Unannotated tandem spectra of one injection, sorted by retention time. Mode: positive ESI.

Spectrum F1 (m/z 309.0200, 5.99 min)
m/z	intensidade %
122.0706	10.1
143.9431	9.3
171.9377	100.0
173.9357	72.2
188.9639	10.5
216.0468	10.3
231.1333	14.7
241.1173	10.2
243.1332	13.1
260.1595	11.0

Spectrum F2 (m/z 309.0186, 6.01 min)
m/z	intensidade %
122.0706	11.2
143.9437	10.3
171.9380	100.0
173.9361	77.6
188.9646	9.1
231.1336	10.7
239.1028	10.9
241.1180	9.3
243.1339	9.8
256.1288	11.7

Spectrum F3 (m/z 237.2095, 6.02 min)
m/z	intensidade %
236.1987	6.4
237.2069	100.0
237.7086	33.2

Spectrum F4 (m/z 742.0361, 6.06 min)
m/z	intensidade %
122.0691	99.8
137.0798	62.7
243.0500	67.8
244.0568	30.3
245.0653	49.8
260.0768	26.5
352.1126	33.2
364.1120	55.3
381.1380	100.0
740.0212	77.0

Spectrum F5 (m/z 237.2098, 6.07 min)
m/z	intensidade %
237.2039	100.0
237.7060	32.7

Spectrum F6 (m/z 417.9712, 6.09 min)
m/z	intensidade %
110.0684	25.7
111.0729	2.5
136.0831	2.9
138.0985	4.8
167.1243	100.0
168.1270	8.8
169.1397	18.1
171.9341	2.8
173.9325	3.8
415.9597	3.8

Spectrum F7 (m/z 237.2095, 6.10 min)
m/z	intensidade %
237.2014	100.0
237.7033	33.2

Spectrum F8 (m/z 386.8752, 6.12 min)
m/z	intensidade %
80.0475	4.7
96.0531	100.0
97.0573	4.5
110.0682	11.2
122.0678	50.0
138.0622	18.4
171.9341	8.7
173.9320	9.0
251.8401	7.0
259.9615	7.4

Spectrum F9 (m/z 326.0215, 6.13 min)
m/z	intensidade %
143.9398	8.7
145.9381	10.1
171.9341	100.0
173.9319	99.2
188.9601	7.0
215.0968	7.6
227.0971	8.3
241.1114	7.8
247.1222	6.1
259.1225	6.1

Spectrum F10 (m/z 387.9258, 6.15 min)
m/z	intensidade %
80.0475	6.4
96.0531	100.0
110.0682	12.2
122.0677	52.6
138.0624	17.1
171.9342	8.5
173.9321	6.7
251.8400	7.6
292.8653	5.7
385.9124	16.8

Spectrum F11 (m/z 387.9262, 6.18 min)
m/z	intensidade %
80.0482	9.4
96.0539	100.0
110.0688	18.1
122.0684	88.1
138.0632	19.3
171.9351	14.2
173.9332	15.1
251.8417	11.9
259.9630	11.9
385.9167	15.3

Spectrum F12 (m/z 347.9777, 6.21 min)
m/z	intensidade %
121.0619	34.5
171.9372	100.0
173.9350	87.6
217.1173	28.7
229.1172	40.3
241.1167	54.7
249.8467	31.0
251.8448	56.9
253.8430	17.9
254.9938	19.9

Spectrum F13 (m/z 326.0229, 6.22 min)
m/z	intensidade %
143.9433	11.2
145.9405	9.0
171.9371	100.0
173.9354	99.7
174.9379	6.2
188.9642	6.9
190.9604	8.4
227.0999	11.0
230.0456	5.7
256.1277	5.8

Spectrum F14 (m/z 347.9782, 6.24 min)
m/z	intensidade %
121.0631	32.9
171.9385	100.0
173.9364	87.4
217.1182	26.8
229.1182	44.7
241.1185	48.7
249.8485	28.4
251.8463	55.7
253.8440	23.4
258.1453	22.1

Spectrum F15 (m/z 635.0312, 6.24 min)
m/z	intensidade %
122.0707	16.9
198.0653	15.4
203.0918	18.2
215.0920	100.0
257.1131	40.9
274.1394	12.8
445.0695	22.1
447.0692	23.7
633.0270	22.5
635.0252	49.1

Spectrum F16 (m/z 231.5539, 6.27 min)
m/z	intensidade %
223.1921	100.0

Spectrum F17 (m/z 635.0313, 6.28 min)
m/z	intensidade %
122.0714	18.6
198.0661	14.5
203.0926	20.1
215.0925	100.0
216.0946	13.1
257.1142	45.3
445.0720	21.7
447.0710	25.2
633.0279	22.1
635.0285	48.3

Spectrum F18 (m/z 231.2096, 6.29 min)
m/z	intensidade %
96.0820	5.1
223.1935	12.8
231.2087	100.0

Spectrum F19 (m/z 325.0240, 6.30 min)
m/z	intensidade %
143.9445	9.4
145.9425	8.7
171.9393	100.0
173.9372	99.8
227.1033	9.5
242.0910	23.2
254.1153	7.5
257.1147	15.1
271.1416	8.0
286.1426	6.5

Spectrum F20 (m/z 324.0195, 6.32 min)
m/z	intensidade %
143.9442	11.4
145.9424	8.9
171.9395	100.0
172.9426	6.0
173.9374	98.8
227.1039	9.9
242.0914	29.9
254.1160	11.1
257.1148	17.4
271.1415	10.2

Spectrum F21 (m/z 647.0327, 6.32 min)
m/z	intensidade %
227.1040	32.0
237.0880	17.4
254.1151	66.5
257.1150	29.8
271.1417	80.7
286.1415	17.5
442.0734	23.5
444.0713	22.9
645.0322	44.1
647.0306	100.0

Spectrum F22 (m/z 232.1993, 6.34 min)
m/z	intensidade %
96.0810	6.8
195.1790	3.8
206.1906	3.7
208.2061	5.3
209.1958	15.3
210.1866	5.1
223.1931	42.3
224.1980	4.2
230.2001	4.0
232.1985	100.0

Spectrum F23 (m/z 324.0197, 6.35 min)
m/z	intensidade %
143.9446	8.1
145.9426	8.3
171.9394	100.0
173.9375	89.1
227.1037	10.2
237.0898	5.8
242.0909	26.3
254.1151	9.5
257.1154	14.6
271.1414	8.8

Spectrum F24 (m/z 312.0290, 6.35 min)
m/z	intensidade %
122.0718	6.9
143.9447	5.7
145.9427	12.7
148.0872	13.6
171.9393	61.3
173.9375	100.0
174.9404	7.5
227.1043	18.2
229.1202	6.9
256.1314	5.2

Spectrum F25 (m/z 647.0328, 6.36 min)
m/z	intensidade %
227.1041	33.3
239.1036	15.5
254.1152	77.1
257.1148	38.4
271.1415	84.4
297.1215	17.5
442.0735	26.1
444.0724	26.8
645.0306	58.0
647.0302	100.0

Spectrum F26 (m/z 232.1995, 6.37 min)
m/z	intensidade %
96.0823	8.7
209.1961	11.5
223.1935	44.1
230.2016	8.1
232.1990	100.0

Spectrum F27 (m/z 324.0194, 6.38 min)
m/z	intensidade %
143.9446	11.9
145.9426	10.8
171.9395	100.0
172.9424	5.9
173.9376	97.8
227.1044	10.2
242.0915	26.3
254.1150	9.2
257.1149	19.3
271.1417	9.8

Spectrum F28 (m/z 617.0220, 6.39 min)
m/z	intensidade %
227.1045	28.3
239.1043	100.0
240.1062	10.4
256.1310	42.3
273.1573	7.5
282.1100	7.1
427.0634	14.1
429.0612	14.2
615.0212	25.8
617.0192	56.2

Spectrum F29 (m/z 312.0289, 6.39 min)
m/z	intensidade %
122.0718	6.2
145.9425	9.3
148.0873	11.8
171.9397	56.5
173.9375	100.0
174.9406	8.8
227.1047	21.5
228.1072	6.0
229.1204	8.4
239.1036	7.1

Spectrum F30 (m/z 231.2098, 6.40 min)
m/z	intensidade %
96.0816	4.6
208.2059	3.5
210.1856	3.3
223.1934	8.6
224.2001	3.9
231.2092	100.0

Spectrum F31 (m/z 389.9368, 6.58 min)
m/z	intensidade %
122.0714	6.4
173.9369	3.3
177.0883	100.0
178.0904	6.6
207.0987	39.8
208.1017	3.4
251.8483	4.8
283.1511	68.3
284.1539	6.8
359.2036	11.5

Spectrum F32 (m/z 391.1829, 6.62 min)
m/z	intensidade %
122.0714	3.5
177.0883	100.0
178.0905	7.5
207.0988	43.0
208.1012	4.3
251.8481	4.3
283.1512	70.2
284.1539	8.9
359.2040	18.2
391.1815	48.2

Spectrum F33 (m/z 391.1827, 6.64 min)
m/z	intensidade %
122.0717	4.7
177.0883	100.0
178.0910	7.3
207.0990	37.7
251.8474	4.2
253.1412	3.6
283.1514	62.4
284.1541	7.5
359.2039	18.2
391.1814	38.0

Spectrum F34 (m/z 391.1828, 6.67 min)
m/z	intensidade %
122.0716	9.8
177.0885	100.0
178.0904	8.6
207.0989	41.1
249.8494	6.1
251.8479	12.7
283.1516	65.7
284.1542	8.4
359.2037	17.1
391.1820	98.0

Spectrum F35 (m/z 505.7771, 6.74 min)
m/z	intensidade %
70.0663	10.7
86.0967	16.4
110.0724	4.2
136.0759	4.8
137.0820	4.4
171.9395	9.5
173.9373	12.0
494.7829	7.7
495.2868	4.7
505.7748	100.0

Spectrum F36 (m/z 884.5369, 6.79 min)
m/z	intensidade %
449.2862	5.3
513.7582	2.7
514.2610	3.1
884.5344	100.0

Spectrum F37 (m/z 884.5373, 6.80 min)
m/z	intensidade %
197.1284	2.3
449.2869	4.7
840.5102	2.3
856.5377	1.4
884.5336	100.0

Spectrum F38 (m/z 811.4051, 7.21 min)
m/z	intensidade %
408.1911	17.9
415.6932	100.0
416.1931	35.0
679.3434	38.5
792.4290	83.1
793.4321	46.6
811.4044	45.3

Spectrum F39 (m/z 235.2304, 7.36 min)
m/z	intensidade %
81.0699	1.9
95.0863	2.0
96.0816	2.5
214.2058	2.6
235.2290	100.0

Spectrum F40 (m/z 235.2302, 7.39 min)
m/z	intensidade %
95.0858	2.8
96.0815	2.1
207.1975	2.6
214.2060	3.2
235.2290	100.0

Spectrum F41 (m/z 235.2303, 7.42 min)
m/z	intensidade %
69.0705	2.1
81.0706	2.0
93.0702	2.3
95.0867	1.8
96.0810	2.7
207.1984	2.1
214.2063	4.4
235.2291	100.0

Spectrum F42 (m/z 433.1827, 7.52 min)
m/z	intensidade %
130.0652	42.9
131.0685	5.2
368.6538	5.9
426.1878	4.0
433.1818	100.0

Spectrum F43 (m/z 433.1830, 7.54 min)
m/z	intensidade %
130.0654	47.0
131.0679	6.1
368.6544	4.9
426.1869	3.9
433.1815	100.0

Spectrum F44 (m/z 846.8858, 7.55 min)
m/z	intensidade %
433.1814	100.0
433.6822	54.1
434.1848	12.9
641.3287	18.4
827.4092	59.7
828.4127	26.7
846.8841	76.6

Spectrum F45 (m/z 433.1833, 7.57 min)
m/z	intensidade %
130.0654	47.3
131.0686	6.6
368.6537	5.9
426.1861	4.5
433.1818	100.0

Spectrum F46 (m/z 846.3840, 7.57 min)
m/z	intensidade %
433.1819	100.0
433.6835	62.2
434.1854	15.5
641.3285	20.3
827.4086	72.3
828.4124	40.1
846.3825	88.2

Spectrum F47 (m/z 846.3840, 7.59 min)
m/z	intensidade %
433.1820	100.0
433.6831	56.7
434.1858	17.6
528.2444	10.5
641.3332	11.8
799.4134	11.2
827.4081	54.1
828.4145	22.2
846.3820	68.4

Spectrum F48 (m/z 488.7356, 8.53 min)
m/z	intensidade %
130.0657	9.8
402.1905	3.2
403.1898	4.1
424.2133	2.9
452.7239	6.6
453.2258	3.0
466.7206	37.0
467.2228	19.0
467.7254	6.6
488.7340	100.0

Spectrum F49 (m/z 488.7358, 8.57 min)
m/z	intensidade %
130.0652	9.7
402.1920	3.5
403.1908	3.2
452.7231	8.4
453.2257	3.7
466.7214	31.6
467.2223	15.7
467.7251	6.1
488.7337	100.0

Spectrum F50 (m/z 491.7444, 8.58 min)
m/z	intensidade %
130.0650	15.7
452.7225	6.8
453.2259	7.6
466.7207	27.8
467.2231	23.7
467.7241	8.6
488.7344	100.0
489.2350	71.7
489.7376	26.9
490.2381	9.6

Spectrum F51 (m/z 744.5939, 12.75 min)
m/z	intensidade %
184.0732	100.0
744.5905	13.5

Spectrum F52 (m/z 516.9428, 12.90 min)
m/z	intensidade %
143.0260	36.4
144.0331	10.9
179.0029	62.4
180.9994	35.0
206.9976	52.7
208.9945	29.6
242.9745	100.0
244.9716	85.8
246.9686	15.8
516.9439	11.0

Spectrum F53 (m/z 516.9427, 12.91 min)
m/z	intensidade %
143.0258	38.6
171.0207	12.1
179.0027	60.7
180.9997	33.3
206.9977	51.9
208.9948	27.6
242.9743	100.0
244.9714	82.2
246.9691	14.7
516.9436	9.6

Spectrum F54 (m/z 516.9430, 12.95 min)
m/z	intensidade %
143.0257	34.2
171.0205	11.7
179.0022	68.0
180.9990	33.6
206.9971	57.6
208.9941	30.5
242.9739	100.0
244.9707	87.8
246.9677	15.4
516.9410	14.0

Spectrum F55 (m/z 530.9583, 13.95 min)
m/z	intensidade %
143.0256	34.6
179.0027	67.1
180.9996	36.0
203.9918	16.2
206.9973	51.3
208.9941	27.5
242.9743	100.0
244.9714	81.2
286.9942	28.4
288.9910	22.0

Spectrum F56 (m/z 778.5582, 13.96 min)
m/z	intensidade %
184.0738	55.8
204.0877	4.9
287.2000	6.1
448.2834	100.0
449.2870	25.1

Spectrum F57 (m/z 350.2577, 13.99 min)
m/z	intensidade %
239.2366	52.9
313.2731	80.1
350.2580	100.0

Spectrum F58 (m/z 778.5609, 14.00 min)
m/z	intensidade %
168.0781	4.4
184.0728	71.8
204.0858	6.3
287.1974	5.9
448.2823	100.0
449.2848	27.5

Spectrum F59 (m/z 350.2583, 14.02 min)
m/z	intensidade %
239.2368	63.5
313.2732	100.0
314.2766	22.5
331.2828	26.1
350.2573	92.9

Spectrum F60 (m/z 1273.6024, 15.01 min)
m/z	intensidade %
204.0869	2.8
581.2435	37.3
582.2460	12.4
583.2483	2.2
637.3057	100.0
638.3085	33.9
639.3077	7.6
640.2867	2.8
1273.6028	9.1

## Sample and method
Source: Axinella (sponge)
This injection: material: frozen sponge tissue; setting: Solomon Islands; method: C18 reversed phase, positive ESI, Bruker ImpactII Qq-TOF; extract: dichloromethane-methanol (1:1)
Dataset: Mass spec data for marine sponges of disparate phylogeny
